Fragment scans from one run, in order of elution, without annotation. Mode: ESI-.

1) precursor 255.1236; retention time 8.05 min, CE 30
67.050 40
255.124 100

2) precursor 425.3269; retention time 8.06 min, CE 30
59.014 58
102.022 45
209.195 43
425.329 100

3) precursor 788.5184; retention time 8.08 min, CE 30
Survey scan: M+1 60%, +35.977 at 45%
168.043 9
203.180 4
224.069 6
257.227 21
277.217 9
279.233 81
280.237 6
301.217 100
302.222 6
303.233 15
305.248 2
504.309 10
788.523 7

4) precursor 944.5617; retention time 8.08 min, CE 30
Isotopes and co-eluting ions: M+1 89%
141.017 100
162.614 9
165.003 8
831.911 9

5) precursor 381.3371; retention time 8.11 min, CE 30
115.155 12
265.108 13
381.341 100

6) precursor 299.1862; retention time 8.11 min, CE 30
57.035 37
59.014 41
87.009 45
104.899 40
113.060 46
299.189 100

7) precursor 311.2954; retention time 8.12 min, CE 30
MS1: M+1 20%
311.221 1
311.296 100

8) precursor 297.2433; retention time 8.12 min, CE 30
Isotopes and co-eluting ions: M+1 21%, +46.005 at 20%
59.014 4
297.243 100

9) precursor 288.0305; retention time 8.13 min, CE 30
55.067 2
59.014 100
97.981 2
185.963 6
203.973 13
227.973 17
228.001 2
228.982 4

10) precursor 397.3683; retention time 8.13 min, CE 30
124.030 5
199.852 5
258.999 6
351.364 15
397.372 100

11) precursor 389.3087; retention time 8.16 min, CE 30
57.035 6
59.014 100
308.861 6
330.732 6

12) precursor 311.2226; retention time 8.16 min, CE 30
311.201 1
311.221 1
311.296 100

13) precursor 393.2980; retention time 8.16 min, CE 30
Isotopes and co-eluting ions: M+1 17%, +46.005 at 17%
59.014 10
119.101 5
162.888 5
311.296 100
311.339 7
393.299 16

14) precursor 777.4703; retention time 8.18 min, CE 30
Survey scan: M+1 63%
109.080 7
115.919 7
224.070 10
224.149 8
257.229 20
267.232 100
268.235 68
281.249 78
301.217 96
301.255 7
302.221 25
387.834 8
695.889 8

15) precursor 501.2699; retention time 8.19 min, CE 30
59.014 100
65.368 36
74.275 41
88.398 36
113.061 37

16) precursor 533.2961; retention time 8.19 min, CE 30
59.014 100
63.978 65
87.009 93
117.056 60

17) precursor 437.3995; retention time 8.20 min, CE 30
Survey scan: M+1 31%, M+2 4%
59.014 1
188.025 1
437.400 100

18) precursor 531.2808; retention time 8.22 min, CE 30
63.968 93
78.111 87
87.009 91
234.887 100

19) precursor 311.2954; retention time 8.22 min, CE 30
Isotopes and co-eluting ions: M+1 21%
223.206 1
311.296 100

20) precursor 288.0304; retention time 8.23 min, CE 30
59.014 100
185.963 5
203.973 11
227.972 17
228.981 4

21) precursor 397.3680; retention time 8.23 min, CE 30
60.766 8
68.433 9
99.426 8
158.639 7
167.491 8
246.931 8
351.366 12
397.372 100

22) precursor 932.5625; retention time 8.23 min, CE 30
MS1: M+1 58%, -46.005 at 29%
141.017 100
179.704 6
219.980 6

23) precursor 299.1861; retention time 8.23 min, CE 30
59.014 100
87.009 59
103.899 35
162.914 38
217.003 36
299.189 91

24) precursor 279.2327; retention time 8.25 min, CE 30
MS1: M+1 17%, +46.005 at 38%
65.679 7
279.233 100

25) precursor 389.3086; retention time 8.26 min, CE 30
57.010 7
57.014 6
59.014 100
87.009 16

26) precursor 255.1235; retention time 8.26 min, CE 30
87.009 100
255.123 57

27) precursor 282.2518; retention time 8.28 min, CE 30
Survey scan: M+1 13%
57.035 8
83.050 9
99.045 7
130.091 7
282.252 100

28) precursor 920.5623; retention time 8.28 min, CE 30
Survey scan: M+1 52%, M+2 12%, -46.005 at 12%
141.017 100
159.101 5
382.715 6
430.333 6
438.675 6
494.588 6

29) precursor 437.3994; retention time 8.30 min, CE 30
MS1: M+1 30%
103.101 1
142.986 1
198.795 1
200.979 1
227.076 1
401.855 1
437.400 100

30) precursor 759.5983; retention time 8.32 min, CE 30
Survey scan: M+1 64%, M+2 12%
104.893 6
105.901 6
207.930 6
241.218 6
269.090 6
275.200 9
277.217 51
279.233 15
280.236 11
295.872 6
303.233 100
305.248 50
306.251 8
326.969 6

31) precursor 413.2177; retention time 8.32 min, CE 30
59.014 100
87.009 40
92.289 28
121.842 31

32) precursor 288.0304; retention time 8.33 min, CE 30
59.014 100
185.963 4
203.953 2
203.973 10
227.973 16
228.980 4

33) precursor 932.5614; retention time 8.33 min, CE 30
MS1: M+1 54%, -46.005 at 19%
120.129 7
141.017 100
340.989 8
762.462 7

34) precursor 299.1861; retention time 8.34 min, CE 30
59.014 66
61.895 27
77.103 25
87.009 52
107.004 27
113.061 25
299.189 100

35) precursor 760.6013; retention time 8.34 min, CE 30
89.909 5
140.012 9
226.793 4
275.203 10
277.217 100
278.222 9
279.234 9
281.248 5
303.233 85
304.237 17
305.248 42
306.253 15
690.805 5
719.552 5

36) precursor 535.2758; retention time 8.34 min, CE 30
57.035 75
59.014 100
198.204 58
303.188 58
434.882 58

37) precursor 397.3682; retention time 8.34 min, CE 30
73.976 14
87.009 16
183.996 11
366.075 16
397.374 100

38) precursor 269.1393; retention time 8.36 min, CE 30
268.236 12
269.141 16
269.176 21
269.212 80
269.249 100

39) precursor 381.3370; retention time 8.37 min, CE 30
59.191 11
66.655 11
87.699 14
276.763 13
347.612 12
381.341 100

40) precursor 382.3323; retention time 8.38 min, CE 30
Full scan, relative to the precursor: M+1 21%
89.447 38
98.563 41
99.273 47
104.478 41
126.196 39
193.058 43
354.338 100

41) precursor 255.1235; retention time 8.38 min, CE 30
87.008 58
255.124 100

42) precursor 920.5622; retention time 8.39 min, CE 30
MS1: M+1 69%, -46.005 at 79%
141.017 100
559.251 12

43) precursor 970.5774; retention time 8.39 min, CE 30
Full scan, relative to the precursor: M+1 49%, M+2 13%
113.110 4
141.017 100
205.783 4
303.233 4
305.248 5

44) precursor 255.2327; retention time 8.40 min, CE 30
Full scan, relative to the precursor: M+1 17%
87.009 1
255.232 100

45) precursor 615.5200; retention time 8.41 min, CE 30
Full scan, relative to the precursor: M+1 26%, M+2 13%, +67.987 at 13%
66.860 91
72.346 76
78.953 71
85.158 82
98.318 100
157.006 78
166.827 80

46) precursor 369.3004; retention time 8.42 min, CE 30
97.065 26
99.009 25
99.958 25
110.113 26
237.877 23
369.298 100

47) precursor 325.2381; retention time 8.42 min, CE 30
178.100 21
325.237 100

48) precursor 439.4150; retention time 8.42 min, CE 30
68.810 54
381.332 46
439.419 100

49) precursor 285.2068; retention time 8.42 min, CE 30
59.014 74
87.009 18
137.947 18
174.967 17
285.205 100

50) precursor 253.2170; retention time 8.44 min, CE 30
141.049 13
209.154 92
253.216 100

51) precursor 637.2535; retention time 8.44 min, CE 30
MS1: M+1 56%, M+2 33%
116.103 9
204.089 9
453.450 10
493.137 51
561.203 100
562.197 14
577.235 69

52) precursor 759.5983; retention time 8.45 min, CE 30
257.228 6
264.323 5
279.233 100
301.218 31
303.232 30
305.249 30
306.252 6
376.268 6

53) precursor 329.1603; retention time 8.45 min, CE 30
59.014 100
72.908 26
87.009 57
143.072 34
285.050 27
324.056 33
329.163 50

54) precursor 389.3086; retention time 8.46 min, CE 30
54.281 6
59.014 100
67.363 6
99.045 12
120.479 7
214.826 6
265.577 6
378.623 7

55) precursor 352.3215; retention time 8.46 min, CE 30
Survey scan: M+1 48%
78.208 27
119.667 34
348.447 34
352.322 100

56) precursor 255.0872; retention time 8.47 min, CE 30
255.161 2
255.197 13
255.232 100
255.260 2

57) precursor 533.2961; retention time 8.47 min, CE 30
57.991 77
97.066 100
113.061 93
507.286 71

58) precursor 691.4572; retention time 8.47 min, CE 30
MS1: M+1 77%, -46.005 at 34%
79.072 89
101.985 84
149.173 96
226.962 99
519.607 100
519.705 97

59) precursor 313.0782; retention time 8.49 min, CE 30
59.014 34
87.009 9
91.022 100
262.807 6

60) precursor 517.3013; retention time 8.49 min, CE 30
59.014 100
63.063 28
216.170 32
418.474 34

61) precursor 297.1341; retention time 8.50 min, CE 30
297.174 5
297.207 5
297.244 100
297.281 13

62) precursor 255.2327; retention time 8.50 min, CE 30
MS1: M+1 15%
87.009 1
255.232 100

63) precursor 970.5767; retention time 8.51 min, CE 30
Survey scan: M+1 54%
141.017 100
194.384 4
301.217 5
814.524 5

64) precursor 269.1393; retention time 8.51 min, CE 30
225.187 100

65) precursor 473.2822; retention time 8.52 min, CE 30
59.014 36
87.009 15
339.817 8
391.119 7
473.283 100

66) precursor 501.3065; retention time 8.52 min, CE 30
59.014 100
85.328 33
88.503 33
89.728 37
94.977 34
129.292 34
337.469 34

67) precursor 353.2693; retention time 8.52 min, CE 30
270.783 53
353.265 100

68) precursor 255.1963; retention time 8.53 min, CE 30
87.009 6
255.197 100

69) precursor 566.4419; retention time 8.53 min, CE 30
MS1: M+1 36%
99.009 100

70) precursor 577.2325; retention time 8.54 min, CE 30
72.058 28
113.060 33
493.141 77
546.948 31
561.205 100

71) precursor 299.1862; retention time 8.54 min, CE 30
52.904 31
59.014 79
78.907 32
87.009 48
144.075 32
192.791 31
247.142 32
299.189 100

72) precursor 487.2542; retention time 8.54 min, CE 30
59.014 100
69.888 26
90.055 29
104.083 31
303.047 31
434.282 33

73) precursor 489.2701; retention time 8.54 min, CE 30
59.014 100
98.175 35
489.274 54

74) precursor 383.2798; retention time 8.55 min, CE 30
99.103 33
219.745 37
240.254 37
383.284 100

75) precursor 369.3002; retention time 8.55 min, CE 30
59.014 100
93.056 53
97.136 52
99.872 54
351.293 71
360.035 56

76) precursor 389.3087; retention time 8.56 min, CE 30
57.114 7
59.014 100
61.318 7
87.009 10
163.264 7
270.862 9

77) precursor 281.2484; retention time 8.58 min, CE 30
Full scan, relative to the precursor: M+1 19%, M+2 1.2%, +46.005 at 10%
61.660 1
281.248 100

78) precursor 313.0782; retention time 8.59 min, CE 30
59.014 100
59.916 17
86.990 20
87.009 21
89.892 18
91.022 80
252.157 17
273.100 21

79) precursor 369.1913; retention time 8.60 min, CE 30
56.403 65
59.014 100
90.445 62
150.732 61
185.540 60

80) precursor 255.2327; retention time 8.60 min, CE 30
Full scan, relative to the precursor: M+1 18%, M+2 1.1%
87.009 1
255.232 100

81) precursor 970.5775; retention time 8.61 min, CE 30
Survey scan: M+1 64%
141.017 100
205.310 7
268.061 7
887.142 7

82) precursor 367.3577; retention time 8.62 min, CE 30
219.139 18
323.258 17
367.360 100

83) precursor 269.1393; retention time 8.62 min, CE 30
170.862 100

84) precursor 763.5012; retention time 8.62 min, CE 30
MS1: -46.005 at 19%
154.904 15
216.031 15
275.203 72
277.217 100
279.233 99
280.235 27
281.248 77
302.222 32
388.392 19
416.254 14

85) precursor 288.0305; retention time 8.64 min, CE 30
59.014 100
129.132 2
185.964 8
203.974 10
227.973 17
228.982 3

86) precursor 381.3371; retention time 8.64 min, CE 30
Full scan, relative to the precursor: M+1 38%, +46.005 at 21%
59.014 19
102.297 17
130.540 18
339.854 19
381.342 100

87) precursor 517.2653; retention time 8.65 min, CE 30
54.889 34
59.014 100
59.839 28
74.429 29
113.060 34
200.443 29
217.318 30
218.306 30
226.040 29

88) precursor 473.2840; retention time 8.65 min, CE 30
59.014 25
79.227 7
88.415 7
93.752 6
122.563 6
126.686 7
186.983 6
227.685 6
473.282 100

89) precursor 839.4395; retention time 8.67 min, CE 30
168.043 9
231.212 5
275.201 100
276.205 41
277.217 15
278.221 6
279.233 9
280.237 5
281.249 83
282.252 32
301.166 25
506.324 6
764.523 14
765.528 30

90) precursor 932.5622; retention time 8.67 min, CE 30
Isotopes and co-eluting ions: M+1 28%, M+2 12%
141.017 100

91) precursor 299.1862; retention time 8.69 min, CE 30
59.014 66
87.009 57
97.066 28
230.099 27
299.190 100

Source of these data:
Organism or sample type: Caenorhabditis elegans
Acquired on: Thermo Orbitrap ID-X Tribrid
Medium: NGM plates with OP50, 51 mM NaCl
Genotype: wild type
Time: day 1 adult
Method: negative mode lipidomics, C18
Material: whole worms (day 1 adults)
Run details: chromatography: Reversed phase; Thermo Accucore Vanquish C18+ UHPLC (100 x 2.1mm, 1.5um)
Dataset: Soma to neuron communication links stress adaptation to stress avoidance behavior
